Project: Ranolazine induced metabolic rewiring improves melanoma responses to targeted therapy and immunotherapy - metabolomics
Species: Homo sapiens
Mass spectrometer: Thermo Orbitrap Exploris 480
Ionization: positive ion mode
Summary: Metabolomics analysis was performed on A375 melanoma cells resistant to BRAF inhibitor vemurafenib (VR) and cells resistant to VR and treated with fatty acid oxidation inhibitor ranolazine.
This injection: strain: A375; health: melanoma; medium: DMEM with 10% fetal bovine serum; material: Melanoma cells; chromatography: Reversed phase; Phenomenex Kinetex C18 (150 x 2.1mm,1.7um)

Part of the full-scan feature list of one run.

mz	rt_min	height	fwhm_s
150.103	3.54	8.8e4	2
109.076	3.54	8.6e4	5
138.066	3.54	8.5e4	1
119.086	3.54	8.0e4	5
189.113	3.54	7.9e4	2
190.109	3.54	7.8e4	2
129.066	3.54	7.7e4	5
165.077	3.54	6.8e4	2
154.097	3.54	6.0e4	7
164.118	3.54	5.7e4	2
177.077	3.54	5.4e4	2
134.071	3.54	5.4e4	1
149.095	3.54	5.3e4	2
162.090	3.54	5.3e4	4
188.093	3.54	5.1e4	4
108.056	3.54	5.0e4	1
191.129	3.54	4.8e4	5
176.093	3.54	4.4e4	2
475.131	3.54	4.4e4	3
594.494	3.55	1.0e5	2
129.102	3.55	4.0e4	4
144.982	3.55	4.2e5	2
227.409	3.55	8.1e4	11
676.421	3.56	7.9e5	2
635.335	3.56	5.1e5	2
140.082	3.56	4.9e5	2
68.818	3.56	2.0e5	2
283.282	3.56	1.1e5	2
68.268	3.56	9.9e4	2
491.337	3.56	8.7e4	2
68.930	3.56	7.9e4	2
597.378	3.56	4.7e4	2
655.432	3.56	4.4e4	2
683.464	3.56	4.4e4	1
640.421	3.56	4.3e5	2
681.448	3.56	7.0e4	1
727.453	3.56	6.5e4	2
654.437	3.56	5.7e4	2
99.055	3.57	6.2e5	1
955.591	3.58	5.1e4	2
